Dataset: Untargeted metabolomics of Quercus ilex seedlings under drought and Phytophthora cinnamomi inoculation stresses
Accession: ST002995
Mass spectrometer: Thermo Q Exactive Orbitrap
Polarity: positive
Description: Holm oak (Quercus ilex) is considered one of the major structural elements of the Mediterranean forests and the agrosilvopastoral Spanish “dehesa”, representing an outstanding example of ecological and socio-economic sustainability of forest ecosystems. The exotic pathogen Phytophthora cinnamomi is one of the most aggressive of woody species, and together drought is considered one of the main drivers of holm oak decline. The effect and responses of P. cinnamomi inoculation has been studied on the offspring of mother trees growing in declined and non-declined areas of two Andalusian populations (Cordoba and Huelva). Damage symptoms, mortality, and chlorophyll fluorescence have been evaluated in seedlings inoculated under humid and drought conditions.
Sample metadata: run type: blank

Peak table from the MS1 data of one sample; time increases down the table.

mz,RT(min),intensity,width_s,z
172.058,8.37,2.2e5,150,-
263.125,8.38,7.6e5,3,-
181.122,8.38,3.7e5,4,-
109.064,8.38,1.9e5,5,-
159.982,8.39,4.4e5,115,-
241.177,8.39,8.7e5,4,1
115.039,8.40,2.5e5,68,-
277.072,8.41,2.6e5,18,-
98.961,8.42,3.4e5,17,-
250.118,8.42,2.2e5,3,-
207.138,8.42,2.2e5,3,-
311.185,8.42,1.9e5,2,-
116.982,8.42,5.5e5,5,-
109.064,8.42,2.3e5,6,-
116.990,8.43,6.2e5,50,-
149.018,8.43,5.7e5,6,-
255.156,8.44,1.7e6,4,-
269.172,8.44,4.7e5,4,-
129.959,8.44,3.1e5,315,-
116.982,8.45,6.1e5,5,-
249.182,8.45,5.5e5,3,-
201.148,8.45,3.9e5,3,-
227.200,8.45,4.7e5,3,-
137.132,8.45,4.3e5,5,-
187.133,8.45,3.3e5,5,-
201.185,8.45,3.3e5,8,-
317.136,8.45,2.3e5,5,-
207.138,8.45,2.2e5,3,-
109.065,8.45,2.0e5,6,-
223.166,8.46,4.5e5,14,-
256.160,8.46,2.6e5,4,-
157.049,8.46,2.4e5,29,-
149.018,8.47,5.0e5,4,-
309.203,8.48,1.4e6,4,1
205.158,8.48,1.9e5,4,-
170.096,8.49,1.1e6,5,-
255.193,8.49,2.3e5,4,-
245.151,8.49,2.2e5,4,-
171.026,8.50,2.1e5,74,-
253.177,8.50,6.0e5,7,-
209.153,8.50,3.1e5,5,-
249.146,8.51,1.3e6,4,1
207.137,8.51,2.3e5,4,-
141.091,8.52,7.7e5,4,-
227.127,8.52,2.4e5,4,-
339.177,8.52,2.0e5,3,-
116.982,8.53,6.4e5,6,-
98.961,8.53,2.9e5,4,-
185.153,8.53,2.3e5,6,-
221.117,8.54,3.7e5,3,-
411.168,8.54,3.4e5,3,-
123.044,8.54,2.9e5,4,-
161.096,8.55,1.1e6,3,-
165.055,8.55,9.9e5,3,-
365.163,8.55,7.7e5,3,1
203.106,8.55,7.3e5,3,-
339.154,8.55,6.0e5,3,-
183.065,8.55,5.0e5,3,-
379.142,8.55,2.9e5,3,-
137.060,8.55,2.1e5,13,-
299.161,8.55,5.1e5,3,-
119.982,8.55,3.5e5,343,-
295.189,8.55,2.3e5,5,-
287.132,8.55,1.9e5,17,-
203.200,8.56,2.3e5,3,-
415.252,8.56,5.4e5,4,-
225.182,8.56,4.6e5,4,-
269.172,8.56,2.9e5,7,-
109.064,8.57,2.0e5,4,-
116.982,8.58,6.2e5,8,-
209.153,8.59,2.1e5,6,-
227.161,8.59,6.5e5,3,-
152.008,8.59,3.4e5,175,-
109.065,8.60,3.5e5,4,-
149.060,8.60,2.4e5,5,-
307.085,8.61,2.6e5,3,-
167.070,8.62,1.7e6,3,1
531.311,8.62,2.6e5,4,-
98.961,8.62,2.9e5,5,-
116.982,8.63,6.0e5,9,-
152.008,8.64,3.9e5,16,-
341.157,8.64,3.9e5,4,-
259.130,8.64,2.8e5,3,-
98.961,8.64,2.6e5,2,-
274.274,8.65,3.1e5,3,-
275.161,8.66,4.8e5,3,-
287.161,8.66,2.2e5,2,-
371.240,8.66,1.1e6,4,1
339.214,8.66,1.0e6,4,1
285.206,8.66,2.9e5,4,-
307.188,8.67,3.8e5,4,-
109.064,8.67,2.2e5,3,-
337.104,8.67,2.0e5,2,-
231.159,8.69,1.1e6,3,-
149.018,8.69,6.4e5,14,-
291.193,8.69,3.2e5,5,-
276.193,8.69,2.4e5,3,-
248.185,8.69,1.9e5,2,-
221.151,8.70,3.8e5,4,-
129.127,8.70,5.4e5,3,-
182.985,8.70,2.2e5,78,-
116.981,8.71,5.9e5,6,-
146.974,8.71,2.6e5,382,-
255.135,8.71,2.2e5,4,-
116.993,8.71,1.9e5,7,-
349.198,8.71,2.9e5,3,-
109.064,8.71,2.0e5,2,-
199.169,8.72,8.1e5,4,-
111.117,8.72,6.5e5,4,-
197.151,8.72,5.4e5,3,-
237.182,8.72,3.7e5,12,-
267.156,8.72,3.7e5,3,-
531.311,8.74,4.7e5,3,-
251.161,8.76,4.1e5,7,-
269.172,8.76,2.1e5,11,-
172.169,8.77,1.0e6,3,1
194.151,8.77,6.8e5,3,-
109.064,8.77,2.0e5,2,-
273.109,8.78,5.6e5,3,-
265.120,8.78,2.3e5,4,-
216.911,8.78,2.0e5,12,-
283.188,8.78,1.9e5,7,-
308.207,8.79,2.4e5,24,-
179.085,8.79,2.2e5,4,-
98.961,8.80,3.2e5,13,-
219.174,8.82,1.2e6,3,-
255.193,8.82,2.2e5,8,-
116.982,8.83,6.7e5,14,-
269.208,8.83,5.3e5,4,-
186.221,8.83,3.8e5,4,-
197.154,8.83,3.1e5,5,-
219.136,8.84,1.9e5,5,-
149.007,8.84,6.0e5,49,-
143.036,8.84,3.4e5,101,-
301.285,8.84,3.2e5,3,-
259.166,8.85,2.4e5,4,-
227.161,8.85,2.1e5,7,-
441.224,8.86,5.1e5,3,1
225.146,8.86,4.5e5,4,-
251.125,8.86,3.6e5,4,-
274.154,8.87,4.9e5,3,-
670.373,8.87,2.7e5,3,-
116.990,8.88,6.8e5,32,-
167.143,8.88,3.2e5,3,-
207.135,8.88,1.1e6,3,-
185.153,8.88,3.4e5,3,-
688.383,8.89,2.5e5,3,-
109.064,8.89,2.0e5,8,-
116.982,8.90,6.6e5,13,-
98.961,8.90,2.8e5,3,-
149.002,8.91,6.8e5,40,-
216.911,8.92,1.9e5,32,-
355.245,8.92,1.2e6,3,1
296.219,8.92,8.2e5,3,1
333.263,8.92,3.1e5,2,-
228.196,8.92,3.0e5,3,-
153.054,8.92,2.4e5,6,-
109.065,8.92,2.0e5,5,-
149.018,8.93,6.7e5,16,-
297.241,8.93,2.2e5,5,-
98.961,8.93,2.7e5,1,-
150.969,8.94,3.3e5,93,-
149.006,8.95,7.9e5,73,-
116.982,8.95,6.8e5,6,-
310.235,8.95,3.4e5,4,-
279.193,8.95,2.5e5,8,-
189.127,8.96,2.2e5,39,-
347.183,8.96,1.9e5,4,-
149.007,8.96,7.5e5,3,-
152.008,8.97,3.7e5,8,-
367.187,8.99,3.2e5,3,-
198.185,8.99,2.4e5,3,-
109.064,8.99,2.1e5,2,-
249.182,9.00,9.4e5,3,-
299.161,9.00,6.3e5,3,-
221.117,9.00,2.4e5,2,-
209.078,9.00,2.0e5,40,-
309.205,9.01,7.1e5,3,-
294.206,9.01,2.4e5,2,-
283.188,9.01,2.4e5,7,-
331.188,9.01,8.1e5,3,1
267.156,9.02,5.2e5,4,-
259.130,9.02,4.6e5,3,-
143.036,9.02,3.1e5,5,-
209.154,9.02,3.1e5,5,-
241.177,9.02,7.4e5,3,-
98.961,9.02,3.1e5,6,-
219.026,9.03,2.3e5,4,-
367.245,9.03,1.9e5,15,-
116.982,9.03,7.1e5,7,-
199.094,9.03,2.1e5,78,-
149.007,9.04,5.5e5,3,-
163.132,9.04,2.5e5,3,-
398.311,9.05,3.0e5,3,-
192.979,9.05,2.6e5,82,-
103.075,9.05,9.4e5,4,-
109.064,9.06,1.9e5,2,-
116.981,9.07,7.2e5,9,-
149.006,9.07,7.1e5,14,-
225.146,9.07,1.1e6,3,-
261.137,9.07,2.2e5,2,-
203.164,9.07,2.1e5,3,-
221.150,9.08,4.1e5,3,-
152.008,9.08,3.0e5,3,-
275.116,9.08,2.3e5,2,-
249.182,9.08,1.3e6,3,1
109.064,9.09,1.9e5,1,-
452.870,9.09,7.2e5,3,-
454.867,9.09,5.8e5,3,-
450.873,9.09,4.6e5,2,-
456.863,9.09,2.7e5,2,-
213.185,9.10,2.5e5,11,-
241.177,9.12,6.8e5,4,-
143.036,9.13,2.9e5,7,-
152.008,9.13,2.9e5,2,-
225.182,9.14,2.8e5,5,-
98.961,9.14,2.8e5,7,-
142.159,9.15,3.8e5,3,-
259.130,9.15,3.4e5,2,-
267.156,9.15,1.0e6,3,1
245.174,9.15,3.0e5,3,-
178.981,9.16,2.0e5,9,-
272.258,9.16,2.0e5,2,-
116.982,9.17,7.0e5,5,-
349.059,9.18,3.0e5,3,-
143.037,9.18,2.3e5,3,-
116.990,9.18,7.1e5,23,-
269.172,9.18,7.0e5,3,-
143.036,9.19,3.4e5,4,-
293.127,9.19,3.1e5,3,-
257.151,9.20,5.7e5,3,-
152.008,9.20,3.3e5,4,-
238.216,9.20,3.2e5,3,-
337.074,9.21,1.2e6,9,1
116.982,9.21,6.7e5,4,-
213.185,9.21,2.2e5,5,-
109.063,9.21,1.9e5,5,-
291.195,9.21,4.3e5,3,-
331.187,9.22,1.5e6,3,1
262.916,9.22,2.2e5,25,-
338.266,9.22,4.9e5,2,-
263.198,9.22,2.2e5,11,-
299.161,9.23,1.2e6,3,1
223.063,9.23,2.7e5,11,-
277.179,9.23,6.4e5,3,-
152.008,9.23,3.2e5,6,-
143.036,9.23,3.0e5,1,-
153.054,9.23,2.3e5,15,-
261.146,9.24,2.4e5,3,-
116.982,9.25,6.9e5,4,-
285.203,9.25,4.8e5,3,-
199.057,9.25,2.0e5,115,-
227.200,9.26,2.2e5,28,-
116.982,9.27,7.5e5,4,-
143.037,9.27,2.6e5,3,-
185.078,9.27,2.3e5,64,-
223.094,9.27,1.9e5,53,-
327.250,9.28,3.2e5,9,-
98.961,9.28,2.9e5,7,-
133.973,9.28,2.2e5,140,-
203.031,9.28,2.0e5,20,-
109.063,9.29,1.9e5,13,-
119.085,9.29,1.1e6,3,-
249.185,9.29,9.0e5,3,-
271.166,9.29,4.6e5,3,-
239.143,9.29,3.3e5,2,-
301.177,9.29,3.0e5,3,-
239.198,9.29,2.1e5,7,-
343.295,9.30,2.0e6,3,1
281.172,9.30,1.9e6,3,1
261.125,9.30,1.1e6,3,1
273.206,9.30,4.5e5,3,-
231.159,9.30,1.9e5,3,-
259.190,9.30,4.7e5,2,-
455.240,9.31,1.3e6,3,1
283.224,9.31,3.2e5,10,-
237.182,9.31,3.2e5,13,-
256.299,9.31,2.1e5,3,-
331.159,9.32,2.0e5,15,-
116.982,9.32,9.2e5,6,-
149.007,9.32,8.8e5,17,-
143.036,9.32,3.0e5,6,-
371.276,9.32,2.7e5,9,-
185.031,9.32,2.5e5,29,-
297.203,9.32,2.1e5,7,-
251.198,9.33,3.3e5,31,-
167.031,9.33,2.8e5,142,-
295.224,9.33,2.4e5,22,-
183.174,9.33,2.1e5,22,-
134.980,9.33,2.0e5,177,-
165.985,9.33,1.9e5,24,-
269.208,9.33,9.7e5,3,1
152.008,9.33,3.0e5,3,-
143.950,9.33,2.4e5,82,-
219.174,9.34,1.5e6,3,1
116.982,9.34,7.9e5,5,-
245.174,9.34,4.2e5,3,-
415.302,9.35,2.6e5,18,-
115.038,9.35,2.2e5,14,-
191.085,9.36,6.0e5,3,-
277.120,9.36,2.3e5,2,-
181.158,9.36,2.0e5,4,-
221.151,9.37,1.2e6,3,1
199.169,9.37,4.1e5,4,-
162.907,9.37,4.3e5,149,-
149.020,9.37,3.5e5,12,-
152.008,9.37,3.2e5,5,-
155.054,9.37,2.4e5,53,-
367.245,9.38,8.5e5,4,1
399.271,9.38,8.0e5,3,1
149.006,9.38,8.0e5,30,-
335.219,9.38,3.9e5,4,-
255.120,9.38,2.1e5,36,-
231.232,9.38,2.1e5,2,-
338.266,9.38,7.9e5,2,-
253.213,9.38,5.0e5,3,-
503.355,9.38,2.0e5,2,-
152.047,9.38,2.0e5,10,-
381.261,9.38,2.0e5,2,-
242.284,9.39,8.8e5,3,-
177.091,9.39,2.6e5,20,-
313.236,9.39,2.4e5,4,-
127.048,9.39,2.1e5,24,-
169.083,9.39,2.0e5,53,-
413.286,9.39,3.2e5,3,-
365.135,9.39,2.7e5,4,-
459.329,9.39,2.1e5,8,-
169.047,9.39,1.9e5,39,-
273.146,9.40,8.3e5,3,-
195.102,9.40,7.0e5,3,-
185.057,9.40,2.7e5,3,-
109.064,9.40,2.1e5,16,-
283.188,9.41,4.8e5,4,-
227.200,9.41,2.6e5,7,-
200.201,9.41,2.3e5,3,-
281.208,9.41,6.0e5,5,-
143.036,9.42,3.6e5,6,-
153.054,9.42,1.9e5,10,-
346.957,9.42,1.9e5,3,-
133.029,9.42,1.9e5,11,-
161.096,9.43,5.5e5,6,-
567.292,9.43,4.4e5,2,-
98.961,9.43,3.0e5,12,-
116.981,9.43,8.1e5,14,-
201.088,9.43,4.1e5,3,-
159.117,9.43,3.9e5,3,-
349.141,9.43,3.3e5,2,-
207.174,9.43,3.1e5,6,-
177.127,9.43,2.5e5,3,-
305.150,9.43,2.3e5,1,-
255.193,9.43,2.2e5,7,-
220.112,9.43,2.1e5,3,-
263.198,9.43,2.0e5,7,-
305.208,9.43,2.0e5,4,-
249.185,9.44,1.9e6,3,1
289.177,9.44,1.8e6,3,1
381.203,9.44,2.5e5,3,-
351.090,9.44,1.9e5,11,-
161.985,9.44,2.3e5,90,-
298.237,9.44,1.9e5,2,-
350.254,9.45,6.8e5,27,-
227.089,9.45,2.3e5,73,-
143.036,9.45,2.7e5,3,-
321.239,9.46,3.6e5,11,-
116.993,9.46,2.1e5,11,-
201.037,9.46,1.9e5,51,-
267.172,9.46,1.5e6,2,1
326.245,9.46,3.7e5,2,-
214.253,9.46,3.7e5,4,-
211.109,9.46,2.4e5,2,-
273.167,9.46,2.3e5,40,-
298.915,9.46,1.9e5,9,-
144.102,9.47,3.1e5,14,-
213.185,9.47,2.1e5,13,-
295.188,9.47,2.2e5,5,-
201.073,9.47,1.9e5,60,-
171.074,9.48,2.5e5,50,-
153.054,9.48,1.9e5,12,-
239.088,9.48,2.1e5,77,-
299.219,9.48,1.9e5,2,-
265.213,9.49,3.4e5,4,-
369.109,9.49,2.4e5,3,-
195.101,9.49,1.9e5,5,-
183.099,9.49,2.9e5,42,-
233.146,9.49,1.9e5,40,-
291.229,9.50,7.1e5,3,-
269.247,9.50,3.0e5,3,-
109.064,9.50,2.1e5,10,-
307.260,9.50,1.9e5,9,-
116.990,9.51,7.8e5,17,-
197.042,9.51,2.1e5,115,-
91.054,9.51,1.1e6,1,-
340.893,9.51,2.1e5,48,-
293.208,9.52,2.7e5,9,-
346.957,9.52,2.0e5,6,-
372.216,9.52,1.4e6,3,1
358.201,9.52,1.3e6,3,1
344.185,9.52,1.3e6,3,1
291.193,9.52,3.5e5,3,-
374.195,9.52,3.4e5,2,-
